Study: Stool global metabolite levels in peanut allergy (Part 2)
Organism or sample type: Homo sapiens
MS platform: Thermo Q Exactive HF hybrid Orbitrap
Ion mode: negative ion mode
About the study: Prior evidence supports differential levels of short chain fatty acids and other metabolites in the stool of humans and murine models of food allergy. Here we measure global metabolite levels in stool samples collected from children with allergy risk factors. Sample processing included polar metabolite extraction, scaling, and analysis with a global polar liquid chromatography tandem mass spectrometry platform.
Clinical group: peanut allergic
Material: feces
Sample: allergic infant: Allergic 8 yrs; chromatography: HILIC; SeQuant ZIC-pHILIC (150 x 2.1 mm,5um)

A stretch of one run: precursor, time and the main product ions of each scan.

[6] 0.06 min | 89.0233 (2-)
below 10% | 53.861 / 58.939 / 71.013 / 77.945 / 81.283 / 87.008 / 92.931 / 93.086 / 107.880
above 50% of base peak | 89.023

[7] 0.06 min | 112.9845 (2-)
below 10% | 112.985
above 50% of base peak | 68.995

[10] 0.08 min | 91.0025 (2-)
10-50% | 59.013 / 62.744 / 77.324 / 84.513 / 84.519 / 92.806 / 96.234 / 107.888
above 50% of base peak | 74.990 / 93.001

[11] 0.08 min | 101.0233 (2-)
below 10% | 84.981 / 86.360 / 89.026 / 93.269
10-50% | 56.995 / 59.013 / 71.013 / 81.335
above 50% of base peak | 73.028 / 101.024

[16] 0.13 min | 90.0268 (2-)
below 10% | 58.939 / 77.420 / 77.516 / 77.947 / 84.626 / 84.670 / 84.721 / 84.813 / 92.948
above 50% of base peak | 90.027

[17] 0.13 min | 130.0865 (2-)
below 10% | 58.936 / 77.759 / 81.610 / 96.226 / 107.882 / 121.790 / 133.915
above 50% of base peak | 130.087

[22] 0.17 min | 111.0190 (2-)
below 10% | 77.207 / 77.261 / 80.623 / 80.724 / 84.429 / 84.435 / 84.440 / 84.448 / 107.892
above 50% of base peak | 111.019

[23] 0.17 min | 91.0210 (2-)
below 10% | 75.961
10-50% | 59.013 / 59.966 / 91.021
above 50% of base peak | 74.990 / 93.000

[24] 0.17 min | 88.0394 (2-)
below 10% | 77.081 / 77.217 / 80.544 / 80.601 / 80.650 / 84.359 / 84.367 / 92.589 / 92.616
above 50% of base peak | 88.039

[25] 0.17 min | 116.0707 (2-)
below 10% | 77.826 / 77.850 / 77.946 / 84.965 / 85.124 / 88.974 / 107.880 / 133.681 / 133.692
above 50% of base peak | 116.071

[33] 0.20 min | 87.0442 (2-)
below 10% | 71.376 / 74.441 / 74.446 / 74.466 / 77.790 / 81.235 / 81.288 / 96.237 / 97.854
above 50% of base peak | 87.044

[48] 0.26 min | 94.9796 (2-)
below 10% | 58.930 / 64.410 / 71.600 / 77.937 / 81.140 / 81.415 / 93.470 / 107.871
10-50% | 94.980
above 50% of base peak | 76.969

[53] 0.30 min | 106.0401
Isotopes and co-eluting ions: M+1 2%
below 10% | 64.018 / 79.029 / 97.868 / 97.877
10-50% | 65.013
above 50% of base peak | 106.040

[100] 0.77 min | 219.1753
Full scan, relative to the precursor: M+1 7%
below 10% | 133.065 / 150.995 / 156.088
above 50% of base peak | 219.176

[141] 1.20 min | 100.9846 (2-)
below 10% | 73.681 / 73.710 / 76.943 / 76.948 / 80.403 / 84.102 / 86.367 / 92.303
above 50% of base peak | 56.995 / 60.992

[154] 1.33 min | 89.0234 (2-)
below 10% | 71.013 / 76.234 / 76.263 / 77.945 / 83.225 / 83.356 / 87.008 / 91.449 / 107.885
above 50% of base peak | 89.023

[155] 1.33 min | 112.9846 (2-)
below 10% | 84.050 / 112.985 / 133.420
above 50% of base peak | 68.995

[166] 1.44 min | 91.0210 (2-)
below 10% | 59.012 / 59.966 / 75.961
10-50% | 91.021
above 50% of base peak | 74.990 / 93.000

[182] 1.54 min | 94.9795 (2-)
10-50% | 94.980
above 50% of base peak | 76.969

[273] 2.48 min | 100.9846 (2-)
below 10% | 70.280 / 73.358 / 76.579 / 79.960 / 79.965 / 80.022 / 80.055 / 107.875
10-50% | 60.992
above 50% of base peak | 56.995

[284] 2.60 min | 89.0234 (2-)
below 10% | 64.402 / 70.126 / 71.013 / 76.098 / 76.283 / 83.438 / 83.506 / 86.355 / 96.219
above 50% of base peak | 89.023

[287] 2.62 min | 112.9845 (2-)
below 10% | 58.935 / 76.474 / 76.507 / 76.512 / 76.577 / 76.628 / 77.942 / 112.984 / 133.423
above 50% of base peak | 68.995

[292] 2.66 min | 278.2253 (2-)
below 10% | 155.689 / 221.154
above 50% of base peak | 278.226

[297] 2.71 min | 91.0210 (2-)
below 10% | 59.013 / 75.961
10-50% | 59.966 / 91.021
above 50% of base peak | 74.990 / 93.000

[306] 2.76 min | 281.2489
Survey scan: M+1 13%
above 50% of base peak | 281.249

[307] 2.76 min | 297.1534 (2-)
below 10% | 79.956 / 119.049 / 170.004 / 197.027
10-50% | 183.012
above 50% of base peak | 297.154

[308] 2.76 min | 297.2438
below 10% | 79.957 / 119.050 / 170.004 / 184.019 / 197.027
10-50% | 183.012
above 50% of base peak | 297.244

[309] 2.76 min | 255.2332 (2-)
below 10% | 255.199
above 50% of base peak | 255.233

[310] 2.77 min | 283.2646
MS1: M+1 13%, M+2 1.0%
below 10% | 183.012
above 50% of base peak | 283.264

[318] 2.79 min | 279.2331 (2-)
below 10% | 279.735
above 50% of base peak | 279.233

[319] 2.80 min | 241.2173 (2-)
below 10% | 241.183
above 50% of base peak | 241.218

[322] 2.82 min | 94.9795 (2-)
below 10% | 76.652 / 76.698 / 107.871
10-50% | 94.980
above 50% of base peak | 76.969

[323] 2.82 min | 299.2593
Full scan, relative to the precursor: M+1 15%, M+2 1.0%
below 10% | 185.007
above 50% of base peak | 299.260

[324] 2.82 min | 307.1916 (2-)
below 10% | 79.956 / 87.008 / 96.959 / 97.029 / 135.081 / 145.032
10-50% | 57.034 / 245.191
above 50% of base peak | 289.181 / 307.192

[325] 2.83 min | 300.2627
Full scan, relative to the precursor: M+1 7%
below 10% | 79.956 / 96.959
above 50% of base peak | 300.263

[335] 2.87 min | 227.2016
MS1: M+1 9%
below 10% | 155.971
above 50% of base peak | 227.202

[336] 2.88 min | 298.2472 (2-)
below 10% | 79.956 / 119.049 / 183.012 / 184.015
above 50% of base peak | 298.247

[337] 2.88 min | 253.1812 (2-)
below 10% | 59.013 / 76.853 / 80.346 / 84.041 / 96.959 / 133.509 / 183.101 / 188.130 / 244.176
above 50% of base peak | 253.181

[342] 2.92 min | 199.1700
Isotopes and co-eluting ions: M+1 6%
below 10% | 96.959
above 50% of base peak | 199.170

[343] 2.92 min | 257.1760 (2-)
below 10% | 59.012 / 127.039 / 127.111 / 145.050
10-50% | 81.034 / 257.177
above 50% of base peak | 83.049

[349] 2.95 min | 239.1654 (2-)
below 10% | 59.013 / 71.013 / 79.957 / 96.959 / 155.754 / 195.139 / 223.029 / 223.170 / 230.160
above 50% of base peak | 239.165

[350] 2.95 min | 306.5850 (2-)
below 10% | 86.355 / 133.426 / 146.035 / 245.191 / 250.560 / 289.182
above 50% of base peak | 145.032 / 306.586

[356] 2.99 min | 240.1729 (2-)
below 10% | 59.013 / 79.956 / 95.951 / 96.959 / 129.091 / 133.769 / 224.029 / 225.186
above 50% of base peak | 240.173

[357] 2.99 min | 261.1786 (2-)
below 10% | 59.013 / 77.942 / 96.959 / 115.039 / 225.149 / 252.174 / 265.183 / 300.328 / 463.342
above 50% of base peak | 261.179

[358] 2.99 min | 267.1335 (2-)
below 10% | 79.956 / 223.170 / 407.228
10-50% | 96.959
above 50% of base peak | 267.132

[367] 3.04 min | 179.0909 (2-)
below 10% | 221.154
above 50% of base peak | 79.956

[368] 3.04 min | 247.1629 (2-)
below 10% | 59.013 / 79.956 / 83.049 / 95.951 / 96.959 / 115.039 / 238.158 / 239.165 / 435.310
above 50% of base peak | 247.162

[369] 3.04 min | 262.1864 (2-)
below 10% | 59.013 / 77.940 / 96.959 / 133.404 / 164.071 / 253.182 / 265.181 / 300.331 / 465.360
above 50% of base peak | 262.187

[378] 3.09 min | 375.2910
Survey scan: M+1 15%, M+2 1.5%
below 10% | 79.957 / 96.959
above 50% of base peak | 375.291

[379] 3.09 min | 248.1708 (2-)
below 10% | 59.013 / 96.959 / 100.076 / 112.076 / 130.087 / 147.045 / 164.071 / 239.166 / 437.328
above 50% of base peak | 248.171

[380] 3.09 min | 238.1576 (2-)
below 10% | 59.013 / 71.013 / 83.262 / 83.285 / 83.303 / 96.959 / 184.255 / 210.818 / 229.152
above 50% of base peak | 238.158

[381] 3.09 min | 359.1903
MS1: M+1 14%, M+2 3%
above 50% of base peak | 79.956 / 359.191

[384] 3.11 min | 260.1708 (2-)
below 10% | 57.033 / 59.013 / 71.013 / 79.956 / 85.028 / 96.959 / 224.142 / 238.157 / 251.165
above 50% of base peak | 260.171

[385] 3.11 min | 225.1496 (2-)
below 10% | 59.013 / 79.956 / 82.823 / 86.725 / 96.228 / 391.290
10-50% | 96.959 / 155.071 / 239.164
above 50% of base peak | 225.150

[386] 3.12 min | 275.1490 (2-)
below 10% | 59.012 / 79.957 / 95.951 / 238.129 / 244.131 / 253.136 / 266.190 / 489.265
10-50% | 96.959
above 50% of base peak | 275.148

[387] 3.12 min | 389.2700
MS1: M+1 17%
below 10% | 96.959
above 50% of base peak | 389.271

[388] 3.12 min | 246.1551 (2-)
below 10% | 57.033 / 59.013 / 71.012 / 76.677 / 96.959 / 115.039 / 148.043 / 217.133 / 237.150
above 50% of base peak | 246.155

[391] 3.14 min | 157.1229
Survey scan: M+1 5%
below 10% | 76.110 / 77.944 / 86.020 / 87.049 / 107.885
above 50% of base peak | 157.123

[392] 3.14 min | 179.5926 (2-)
below 10% | 80.955 / 83.060 / 300.329
10-50% | 81.952
above 50% of base peak | 79.956

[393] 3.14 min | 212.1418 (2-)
below 10% | 77.944 / 107.880 / 129.091 / 155.071 / 155.642 / 169.123 / 203.136 / 220.587 / 251.202
above 50% of base peak | 212.142

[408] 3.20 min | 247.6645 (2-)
below 10% | 59.013 / 96.959 / 130.086 / 147.045 / 164.071 / 167.974 / 211.636 / 238.660 / 239.165
above 50% of base peak | 247.665

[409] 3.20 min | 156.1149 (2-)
below 10% | 75.967 / 141.091 / 183.138 / 197.153 / 239.202
10-50% | 71.013 / 169.122 / 211.170
above 50% of base peak | 156.115 / 225.186

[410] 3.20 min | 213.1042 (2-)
10-50% | 79.956 / 219.070 / 273.117 / 287.133 / 301.148 / 367.195 / 382.219
above 50% of base peak | 95.951 / 96.959 / 213.105

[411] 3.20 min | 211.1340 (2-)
below 10% | 83.049 / 85.028 / 85.065 / 86.032 / 91.229 / 96.959 / 99.080 / 167.143
10-50% | 86.060
above 50% of base peak | 211.133

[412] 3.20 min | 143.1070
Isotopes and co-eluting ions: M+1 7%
below 10% | 83.876 / 87.500 / 133.354 / 139.833
above 50% of base peak | 143.107

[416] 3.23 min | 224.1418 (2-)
below 10% | 59.013 / 76.221 / 79.956 / 87.232 / 107.878 / 155.070 / 167.070
10-50% | 69.033 / 96.959
above 50% of base peak | 224.142

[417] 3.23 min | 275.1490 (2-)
below 10% | 79.957 / 95.951 / 238.131 / 244.130 / 253.135 / 266.188 / 300.329 / 423.222
10-50% | 96.959
above 50% of base peak | 275.150

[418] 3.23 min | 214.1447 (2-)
below 10% | 79.956 / 96.226 / 96.959 / 98.955 / 116.071 / 133.489 / 155.706 / 170.155
above 50% of base peak | 130.087 / 214.145

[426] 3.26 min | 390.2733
above 50% of base peak | 390.274

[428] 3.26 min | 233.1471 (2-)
below 10% | 129.091 / 215.155 / 224.141 / 255.160
10-50% | 59.013 / 79.956 / 96.959 / 120.081 / 407.282
above 50% of base peak | 233.146

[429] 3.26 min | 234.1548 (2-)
below 10% | 59.013 / 78.958 / 188.100 / 409.297
10-50% | 86.060 / 96.959 / 98.060 / 147.045
above 50% of base peak | 164.071 / 234.153

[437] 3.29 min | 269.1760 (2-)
below 10% | 59.013 / 87.044 / 96.959 / 225.149 / 239.166 / 260.171 / 300.327 / 451.307 / 479.340
above 50% of base peak | 269.176

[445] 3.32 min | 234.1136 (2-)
below 10% | 59.013 / 78.958 / 79.956 / 86.060 / 91.054 / 98.060
10-50% | 96.959 / 147.044 / 164.071
above 50% of base peak | 234.112

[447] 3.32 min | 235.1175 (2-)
below 10% | 59.013 / 79.956 / 148.048 / 164.072 / 165.074 / 198.127 / 220.147 / 329.144
10-50% | 96.959
above 50% of base peak | 235.118

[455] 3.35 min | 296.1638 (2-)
below 10% | 254.179 / 379.265
10-50% | 120.081 / 233.622 / 296.163 / 343.166 / 423.253
above 50% of base peak | 124.076 / 342.159 / 467.244

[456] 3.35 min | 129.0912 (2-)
above 50% of base peak | 129.091

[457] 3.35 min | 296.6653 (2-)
10-50% | 120.081 / 125.079 / 134.097 / 259.182 / 291.172 / 296.666
above 50% of base peak | 124.076 / 342.159 / 343.163 / 468.247

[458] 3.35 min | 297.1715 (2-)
below 10% | 59.013 / 124.076 / 134.097 / 234.630 / 247.182 / 253.134 / 343.162
10-50% | 259.182 / 291.172
above 50% of base peak | 297.172

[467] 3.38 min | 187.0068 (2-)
below 10% | 80.964 / 96.959 / 106.041 / 111.081
10-50% | 79.956
above 50% of base peak | 107.049 / 187.007

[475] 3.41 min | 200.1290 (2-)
below 10% | 79.956 / 94.037 / 95.951 / 96.959 / 156.103 / 156.139
10-50% | 93.034 / 116.071
above 50% of base peak | 130.087 / 200.129

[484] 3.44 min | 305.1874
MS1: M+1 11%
below 10% | 108.081 / 120.081 / 134.097 / 136.112 / 165.103 / 261.198
10-50% | 59.013 / 124.076 / 233.166
above 50% of base peak | 305.188

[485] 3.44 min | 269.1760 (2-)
below 10% | 59.013 / 71.013 / 87.044 / 96.959 / 225.150 / 233.146 / 260.171 / 300.373 / 479.337
above 50% of base peak | 269.176

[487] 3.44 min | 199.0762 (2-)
below 10% | 79.956 / 95.049 / 96.959 / 123.044 / 197.060
above 50% of base peak | 93.034 / 199.076

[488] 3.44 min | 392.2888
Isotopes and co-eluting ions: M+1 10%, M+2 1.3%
below 10% | 344.268
above 50% of base peak | 392.290

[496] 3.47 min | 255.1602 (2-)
below 10% | 57.033 / 59.013 / 96.959 / 193.124 / 211.134 / 212.108 / 237.114 / 240.091 / 246.155
above 50% of base peak | 255.158

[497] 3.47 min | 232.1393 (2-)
below 10% | 59.012 / 77.942 / 96.958 / 146.080 / 184.098 / 186.084 / 223.133
10-50% | 78.958 / 188.071
above 50% of base peak | 232.138

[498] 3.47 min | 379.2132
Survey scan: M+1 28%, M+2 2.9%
below 10% | 72.992 / 73.028 / 75.008 / 79.956 / 96.959 / 300.327 / 335.260
above 50% of base peak | 379.214

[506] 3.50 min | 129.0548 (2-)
below 10% | 58.934 / 70.695 / 76.746 / 77.940 / 85.028 / 91.798 / 107.877 / 134.043 / 138.566
above 50% of base peak | 129.055

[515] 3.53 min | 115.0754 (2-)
below 10% | 68.995
above 50% of base peak | 115.076

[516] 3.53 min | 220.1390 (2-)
below 10% | 59.013 / 129.091 / 145.050 / 147.045 / 155.071 / 164.071 / 211.134 / 251.202 / 267.197
above 50% of base peak | 220.139

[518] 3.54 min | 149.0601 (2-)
above 50% of base peak | 149.060

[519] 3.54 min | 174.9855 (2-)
above 50% of base peak | 68.995 / 112.985

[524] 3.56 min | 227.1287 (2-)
below 10% | 68.995 / 98.000 / 114.055 / 165.128 / 167.107 / 209.118
10-50% | 59.013 / 112.985 / 183.139
above 50% of base peak | 227.128

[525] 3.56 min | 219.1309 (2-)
below 10% | 57.033 / 59.013 / 71.013 / 115.039 / 145.050 / 155.070 / 183.103 / 197.118 / 210.126
above 50% of base peak | 219.131

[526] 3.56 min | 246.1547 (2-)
below 10% | 57.033 / 59.013 / 69.033 / 71.013 / 215.155 / 224.161 / 237.150 / 255.160 / 433.299
above 50% of base peak | 246.155

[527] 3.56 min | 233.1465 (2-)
below 10% | 59.013 / 79.956 / 96.959 / 115.039 / 120.081 / 202.146 / 211.152 / 224.142 / 255.161
above 50% of base peak | 233.146

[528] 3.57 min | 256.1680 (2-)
below 10% | 59.013 / 96.959 / 181.123 / 209.154 / 225.167 / 234.173 / 247.664 / 287.223
10-50% | 247.163
above 50% of base peak | 256.168

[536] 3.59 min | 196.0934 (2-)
below 10% | 96.958 / 139.111 / 212.137
10-50% | 196.093 / 211.134
above 50% of base peak | 79.956

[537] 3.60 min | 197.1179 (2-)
below 10% | 59.013 / 71.013 / 109.064 / 135.080 / 139.039 / 211.133
10-50% | 79.956 / 81.952
above 50% of base peak | 153.091 / 197.118

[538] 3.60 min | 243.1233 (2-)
below 10% | 72.992 / 79.956 / 95.049 / 123.081 / 152.986 / 206.124 / 225.113
10-50% | 75.008 / 96.959
above 50% of base peak | 243.123

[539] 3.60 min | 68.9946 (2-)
above 50% of base peak | 68.995

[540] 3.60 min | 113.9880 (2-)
10-50% | 113.988
above 50% of base peak | 68.995 / 69.998

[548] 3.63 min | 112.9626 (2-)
above 50% of base peak | 68.995

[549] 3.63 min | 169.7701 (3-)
below 10% | 181.122
10-50% | 59.013 / 71.013 / 115.039 / 127.577 / 209.154 / 211.133 / 239.164
above 50% of base peak | 127.076 / 169.771

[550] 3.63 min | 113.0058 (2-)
above 50% of base peak | 68.995

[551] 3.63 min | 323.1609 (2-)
below 10% | 121.052 / 124.076 / 137.060 / 165.103 / 279.169 / 305.150 / 323.160
10-50% | 96.959 / 261.161
above 50% of base peak | 136.076

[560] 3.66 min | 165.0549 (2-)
below 10% | 78.958 / 101.039 / 117.034 / 121.065 / 149.009
10-50% | 72.992 / 119.049
above 50% of base peak | 147.044 / 165.055

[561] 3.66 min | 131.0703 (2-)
below 10% | 68.995 / 69.034 / 113.060 / 129.055
above 50% of base peak | 85.065 / 131.071

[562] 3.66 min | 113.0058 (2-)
above 50% of base peak | 68.995

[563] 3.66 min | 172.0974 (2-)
below 10% | 88.039 / 116.071 / 128.107
above 50% of base peak | 130.087 / 172.097

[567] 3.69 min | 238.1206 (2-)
below 10% | 123.032 / 138.056 / 187.105 / 194.119 / 216.628 / 373.238 / 377.196
10-50% | 238.121
above 50% of base peak | 216.126

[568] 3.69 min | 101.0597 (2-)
below 10% | 56.995 / 60.992 / 64.411 / 76.090 / 76.140 / 79.507 / 79.597 / 83.209 / 86.359
above 50% of base peak | 101.060

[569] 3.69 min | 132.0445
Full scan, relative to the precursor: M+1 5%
below 10% | 85.065 / 86.068
above 50% of base peak | 132.045

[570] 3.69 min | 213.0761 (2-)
below 10% | 87.008 / 107.085 / 109.064
10-50% | 95.086 / 125.096 / 139.076 / 169.087 / 213.077
above 50% of base peak | 151.076 / 183.066

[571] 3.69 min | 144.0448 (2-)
below 10% | 116.050 / 126.034
above 50% of base peak | 144.045

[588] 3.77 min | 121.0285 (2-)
below 10% | 91.018 / 92.026 / 93.034 / 95.013 / 108.021
above 50% of base peak | 121.029

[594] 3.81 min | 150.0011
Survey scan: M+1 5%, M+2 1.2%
below 10% | 108.044
above 50% of base peak | 150.001

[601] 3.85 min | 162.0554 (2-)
below 10% | 108.044 / 120.045 / 132.045 / 134.024 / 134.061 / 144.045 / 160.040
above 50% of base peak | 162.056
